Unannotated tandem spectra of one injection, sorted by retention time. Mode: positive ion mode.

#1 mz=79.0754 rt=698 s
peak_mz <- c(61.0108, 62.0187, 62.9901, 63.9979)
RelativeIntensity <- c(337, 84, 37, 999)

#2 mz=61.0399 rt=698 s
peak_mz <- c(61.0109, 61.0399, 61.0650, 61.0844)
RelativeIntensity <- c(239, 589, 999, 385)

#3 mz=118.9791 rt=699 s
peak_mz <- c(56.9424, 72.9372, 79.0543, 90.9478, 91.0544, 92.0621, 102.9478, 104.0496, 104.9635, 117.0700)
RelativeIntensity <- c(35, 34, 22, 68, 999, 20, 25, 33, 124, 21)

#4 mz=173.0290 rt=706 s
peak_mz <- c(111.0442, 116.9663, 130.9820, 144.9976, 155.0705, 156.9977, 159.0132, 173.0290)
RelativeIntensity <- c(38, 54, 86, 93, 39, 59, 999, 103)

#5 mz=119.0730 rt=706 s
peak_mz <- c(56.9425, 72.9372, 79.0544, 90.9479, 91.0544, 104.9636, 117.0701, 119.0732)
RelativeIntensity <- c(23, 30, 33, 67, 999, 99, 23, 246)

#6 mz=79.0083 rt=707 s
peak_mz <- c(61.0109, 62.0187, 62.9901, 63.9979)
RelativeIntensity <- c(339, 82, 36, 999)

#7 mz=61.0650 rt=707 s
peak_mz <- c(61.0109, 61.0399, 61.0650, 61.0844)
RelativeIntensity <- c(210, 503, 999, 328)

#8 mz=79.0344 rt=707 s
peak_mz <- c(61.0109, 62.0187, 62.9901, 63.9979)
RelativeIntensity <- c(347, 79, 36, 999)

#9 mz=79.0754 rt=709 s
peak_mz <- c(61.0109, 62.0187, 62.9901, 63.9979)
RelativeIntensity <- c(344, 85, 38, 999)

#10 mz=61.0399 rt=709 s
peak_mz <- c(61.0109, 61.0399, 61.0651, 61.0844)
RelativeIntensity <- c(193, 514, 999, 321)

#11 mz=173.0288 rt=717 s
peak_mz <- c(55.0545, 83.0492, 101.0599, 111.0442, 116.9663, 129.0548, 130.9820, 144.9977, 155.0705, 156.9977, 159.0133, 173.0291)
RelativeIntensity <- c(31, 55, 94, 207, 48, 78, 83, 96, 205, 62, 999, 112)

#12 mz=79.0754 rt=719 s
peak_mz <- c(61.0109, 62.0187, 62.9901, 63.9979)
RelativeIntensity <- c(338, 81, 37, 999)

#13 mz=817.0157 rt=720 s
peak_mz <- c(81.0336, 85.0285, 127.0393, 143.0190, 161.0298, 163.0158, 165.0131, 200.9894, 203.0077, 221.0188, 223.0156, 237.9737, 238.9852, 240.9820, 275.0163, 310.9931, 419.0041, 421.0014)
RelativeIntensity <- c(33, 55, 64, 68, 48, 76, 48, 39, 43, 444, 104, 34, 390, 185, 82, 33, 999, 855)

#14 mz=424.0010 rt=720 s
peak_mz <- c(69.8965, 140.1179, 153.8464, 185.0417, 205.0059, 206.0084, 221.0188, 222.0223, 223.0158, 224.0193, 240.9820, 241.9854, 242.9789, 243.9822, 354.8534, 424.0017)
RelativeIntensity <- c(12, 13, 14, 16, 22, 22, 177, 188, 368, 353, 458, 419, 198, 200, 14, 999)

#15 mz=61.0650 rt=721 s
peak_mz <- c(61.0109, 61.0399, 61.0650, 61.0844)
RelativeIntensity <- c(151, 425, 999, 290)

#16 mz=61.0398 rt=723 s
peak_mz <- c(61.0109, 61.0287, 61.0399, 61.0651, 61.0844)
RelativeIntensity <- c(212, 69, 519, 999, 377)

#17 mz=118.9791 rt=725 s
peak_mz <- c(79.0543, 81.0336, 90.9478, 91.0544, 104.9635, 117.0701)
RelativeIntensity <- c(25, 38, 30, 999, 47, 26)

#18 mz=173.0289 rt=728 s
peak_mz <- c(101.0599, 111.0442, 116.9663, 130.9820, 144.9976, 155.0704, 156.9977, 159.0133, 173.0291)
RelativeIntensity <- c(21, 48, 55, 89, 92, 50, 57, 999, 108)

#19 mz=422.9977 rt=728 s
peak_mz <- c(185.0417, 203.0084, 205.0053, 221.0189, 222.9715, 223.0159, 240.9819, 242.9789, 422.9984)
RelativeIntensity <- c(20, 23, 44, 407, 24, 774, 859, 405, 999)

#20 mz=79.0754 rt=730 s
peak_mz <- c(61.0108, 62.0187, 62.9901, 63.9979)
RelativeIntensity <- c(347, 85, 36, 999)

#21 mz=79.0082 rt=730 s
peak_mz <- c(61.0108, 62.0187, 62.9901, 63.9979)
RelativeIntensity <- c(347, 88, 39, 999)

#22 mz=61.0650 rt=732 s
peak_mz <- c(61.0109, 61.0399, 61.0650, 61.0843)
RelativeIntensity <- c(178, 451, 999, 298)

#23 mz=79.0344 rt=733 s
peak_mz <- c(61.0108, 62.0187, 62.9901, 63.9979)
RelativeIntensity <- c(344, 84, 37, 999)

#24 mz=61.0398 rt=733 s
peak_mz <- c(61.0109, 61.0399, 61.0650, 61.0844)
RelativeIntensity <- c(175, 435, 999, 294)

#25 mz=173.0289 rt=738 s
peak_mz <- c(111.0442, 116.9663, 130.9820, 144.9976, 155.0705, 156.9978, 159.0133, 173.0290)
RelativeIntensity <- c(45, 55, 90, 93, 45, 61, 999, 117)

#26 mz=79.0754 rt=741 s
peak_mz <- c(61.0108, 62.0186, 62.9901, 63.9979)
RelativeIntensity <- c(347, 84, 38, 999)

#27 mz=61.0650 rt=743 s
peak_mz <- c(61.0109, 61.0399, 61.0650, 61.0843)
RelativeIntensity <- c(162, 456, 999, 276)

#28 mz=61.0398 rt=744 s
peak_mz <- c(61.0109, 61.0399, 61.0650, 61.0843)
RelativeIntensity <- c(199, 480, 999, 341)

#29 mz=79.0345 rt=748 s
peak_mz <- c(61.0108, 62.0187, 62.9901, 63.9979)
RelativeIntensity <- c(342, 86, 34, 999)

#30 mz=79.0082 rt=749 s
peak_mz <- c(61.0109, 62.0187, 62.9901, 63.9979)
RelativeIntensity <- c(342, 84, 33, 999)

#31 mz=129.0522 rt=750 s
peak_mz <- c(55.0545, 59.0494, 61.9700, 69.0700, 77.0311, 83.0493, 83.0855, 84.0893, 86.0965, 112.0758)
RelativeIntensity <- c(493, 484, 364, 848, 300, 556, 616, 283, 999, 901)

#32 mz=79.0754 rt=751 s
peak_mz <- c(61.0108, 62.0187, 62.9901, 63.9979)
RelativeIntensity <- c(351, 84, 37, 999)

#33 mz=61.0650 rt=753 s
peak_mz <- c(61.0109, 61.0399, 61.0650, 61.0844)
RelativeIntensity <- c(169, 476, 999, 317)

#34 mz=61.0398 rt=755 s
peak_mz <- c(61.0109, 61.0399, 61.0650, 61.0843)
RelativeIntensity <- c(165, 416, 999, 304)

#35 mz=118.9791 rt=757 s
peak_mz <- c(56.9425, 72.9372, 79.0543, 90.9479, 91.0544, 104.9635, 117.0701)
RelativeIntensity <- c(22, 26, 27, 54, 999, 82, 28)

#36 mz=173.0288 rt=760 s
peak_mz <- c(55.0545, 83.0492, 101.0599, 111.0442, 116.9663, 129.0547, 130.9820, 144.9976, 155.0704, 156.9977, 159.0133, 173.0291)
RelativeIntensity <- c(24, 39, 70, 169, 54, 59, 89, 90, 169, 60, 999, 120)

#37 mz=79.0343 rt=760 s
peak_mz <- c(61.0108, 62.0187, 62.9901, 63.9979)
RelativeIntensity <- c(346, 83, 34, 999)

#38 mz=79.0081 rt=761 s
peak_mz <- c(61.0108, 62.0186, 62.9901, 63.9979)
RelativeIntensity <- c(348, 85, 38, 999)

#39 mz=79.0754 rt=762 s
peak_mz <- c(61.0108, 62.0186, 62.9901, 63.9979)
RelativeIntensity <- c(353, 84, 35, 999)

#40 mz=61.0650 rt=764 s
peak_mz <- c(61.0109, 61.0399, 61.0650, 61.0843)
RelativeIntensity <- c(159, 421, 999, 282)

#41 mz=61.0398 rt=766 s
peak_mz <- c(61.0109, 61.0399, 61.0650, 61.0843)
RelativeIntensity <- c(171, 483, 999, 323)

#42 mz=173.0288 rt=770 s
peak_mz <- c(101.0598, 111.0441, 116.9662, 129.0547, 130.9819, 144.9976, 155.0704, 156.9977, 159.0132, 173.0290)
RelativeIntensity <- c(25, 61, 51, 22, 85, 95, 59, 55, 999, 128)

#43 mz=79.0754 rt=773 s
peak_mz <- c(61.0108, 62.0186, 62.9901, 63.9979)
RelativeIntensity <- c(345, 84, 37, 999)

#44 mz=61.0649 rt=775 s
peak_mz <- c(61.0109, 61.0399, 61.0650, 61.0843)
RelativeIntensity <- c(150, 479, 999, 264)

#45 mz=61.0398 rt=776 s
peak_mz <- c(61.0109, 61.0399, 61.0650, 61.0843)
RelativeIntensity <- c(155, 408, 999, 269)

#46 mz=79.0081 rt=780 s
peak_mz <- c(61.0108, 62.0186, 62.9901, 63.9979)
RelativeIntensity <- c(333, 81, 34, 999)

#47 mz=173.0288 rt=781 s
peak_mz <- c(101.0598, 111.0442, 116.9663, 129.0547, 130.9819, 144.9976, 155.0704, 156.9977, 159.0132, 173.0290)
RelativeIntensity <- c(27, 62, 50, 23, 90, 96, 61, 59, 999, 138)

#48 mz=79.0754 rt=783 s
peak_mz <- c(61.0108, 62.0186, 62.9901, 63.9978)
RelativeIntensity <- c(344, 82, 37, 999)

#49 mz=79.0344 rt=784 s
peak_mz <- c(61.0108, 62.0186, 62.9901, 63.9979)
RelativeIntensity <- c(345, 81, 34, 999)

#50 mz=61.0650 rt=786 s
peak_mz <- c(61.0109, 61.0399, 61.0650, 61.0844)
RelativeIntensity <- c(132, 384, 999, 255)

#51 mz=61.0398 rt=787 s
peak_mz <- c(61.0109, 61.0399, 61.0650, 61.0843)
RelativeIntensity <- c(158, 405, 999, 283)

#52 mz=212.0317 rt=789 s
peak_mz <- c(83.0856, 94.0653, 119.0608, 126.0916, 128.1028, 166.1233, 180.0635, 194.0219, 212.0320)
RelativeIntensity <- c(14, 18, 16, 16, 9, 11, 18, 12, 999)

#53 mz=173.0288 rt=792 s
peak_mz <- c(101.0599, 111.0442, 116.9663, 129.0547, 130.9820, 144.9976, 155.0704, 156.9977, 159.0133, 173.0291)
RelativeIntensity <- c(29, 62, 52, 24, 87, 95, 70, 60, 999, 140)

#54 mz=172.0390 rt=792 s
peak_mz <- c(88.0757, 89.0711, 115.9702, 116.0496, 128.0496, 129.9859, 144.0014, 156.0013, 158.0171, 162.0552, 172.0397)
RelativeIntensity <- c(28, 30, 53, 98, 24, 75, 92, 54, 999, 24, 100)

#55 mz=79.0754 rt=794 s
peak_mz <- c(61.0108, 62.0186, 62.9901, 63.9979)
RelativeIntensity <- c(355, 84, 34, 999)

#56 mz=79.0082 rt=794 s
peak_mz <- c(61.0108, 62.0186, 62.9901, 63.9979)
RelativeIntensity <- c(334, 81, 36, 999)

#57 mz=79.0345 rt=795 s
peak_mz <- c(61.0108, 62.0186, 62.9901, 63.9979)
RelativeIntensity <- c(340, 85, 33, 999)

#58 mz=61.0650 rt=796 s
peak_mz <- c(61.0109, 61.0399, 61.0650, 61.0843)
RelativeIntensity <- c(129, 435, 999, 236)

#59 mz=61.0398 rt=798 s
peak_mz <- c(61.0109, 61.0399, 61.0650, 61.0843)
RelativeIntensity <- c(142, 415, 999, 241)

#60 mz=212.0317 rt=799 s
peak_mz <- c(67.0544, 72.0808, 83.0856, 94.0653, 97.0648, 98.1208, 119.0604, 126.0914, 134.0602, 137.9258, 142.8390, 166.1234, 180.0633, 194.1177, 194.1265, 195.0916, 195.1378, 212.0319)
RelativeIntensity <- c(15, 12, 29, 18, 17, 12, 23, 23, 13, 15, 13, 15, 37, 24, 18, 22, 19, 999)

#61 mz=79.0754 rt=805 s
peak_mz <- c(61.0108, 62.0187, 62.9901, 63.9979)
RelativeIntensity <- c(345, 84, 37, 999)

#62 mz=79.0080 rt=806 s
peak_mz <- c(61.0108, 62.0187, 62.9901, 63.9979)
RelativeIntensity <- c(348, 84, 35, 999)

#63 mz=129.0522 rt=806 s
peak_mz <- c(55.0544, 57.9484, 68.0140, 69.0700, 83.0494, 83.0856, 84.0890, 86.0964, 111.0444, 111.0806, 112.0759)
RelativeIntensity <- c(623, 353, 341, 999, 471, 809, 831, 679, 582, 346, 964)

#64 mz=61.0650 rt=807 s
peak_mz <- c(61.0109, 61.0399, 61.0650, 61.0843)
RelativeIntensity <- c(114, 328, 999, 212)

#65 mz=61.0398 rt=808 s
peak_mz <- c(61.0109, 61.0399, 61.0650, 61.0843)
RelativeIntensity <- c(130, 401, 999, 242)

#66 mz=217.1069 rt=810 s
peak_mz <- c(55.0545, 83.0493, 83.0856, 85.0650, 87.0442, 89.0234, 89.0598, 101.0599, 111.0442, 111.0806, 127.0755, 129.0547, 155.0704, 171.1171, 173.0811, 199.0968, 217.1053)
RelativeIntensity <- c(17, 28, 23, 25, 15, 15, 14, 19, 106, 12, 15, 29, 438, 10, 103, 24, 999)

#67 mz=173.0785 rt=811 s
peak_mz <- c(83.0492, 101.0599, 111.0442, 116.9663, 129.0547, 130.9820, 144.9977, 155.0704, 156.9977, 159.0133, 173.0795)
RelativeIntensity <- c(38, 65, 148, 53, 51, 87, 100, 145, 61, 999, 704)

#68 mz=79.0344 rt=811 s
peak_mz <- c(61.0108, 62.0186, 62.9901, 63.9979)
RelativeIntensity <- c(351, 82, 35, 999)

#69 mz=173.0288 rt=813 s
peak_mz <- c(55.0545, 83.0492, 101.0599, 111.0442, 116.9663, 129.0548, 130.9820, 144.9976, 155.0704, 156.9977, 159.0133, 173.0291)
RelativeIntensity <- c(35, 59, 92, 233, 49, 85, 87, 96, 245, 51, 999, 151)

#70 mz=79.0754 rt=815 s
peak_mz <- c(61.0108, 62.0186, 62.9901, 63.9979)
RelativeIntensity <- c(347, 83, 36, 999)

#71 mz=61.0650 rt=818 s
peak_mz <- c(61.0109, 61.0399, 61.0650, 61.0843)
RelativeIntensity <- c(106, 318, 999, 198)

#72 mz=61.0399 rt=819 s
peak_mz <- c(61.0109, 61.0399, 61.0650, 61.0843)
RelativeIntensity <- c(110, 307, 999, 213)

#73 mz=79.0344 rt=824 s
peak_mz <- c(61.0109, 62.0187, 62.9901, 63.9979)
RelativeIntensity <- c(339, 83, 38, 999)

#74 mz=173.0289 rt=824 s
peak_mz <- c(101.0599, 111.0442, 116.9663, 129.0548, 130.9820, 144.9977, 155.0705, 156.9977, 159.0133, 173.0291)
RelativeIntensity <- c(25, 62, 54, 25, 94, 99, 68, 60, 999, 153)

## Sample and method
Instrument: Q Exactive HF
Extract: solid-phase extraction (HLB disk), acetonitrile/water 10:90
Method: LC-HRMS Q Exactive HF, positive mode
Setting: river, Luxembourg monitoring
Material: river surface water
Data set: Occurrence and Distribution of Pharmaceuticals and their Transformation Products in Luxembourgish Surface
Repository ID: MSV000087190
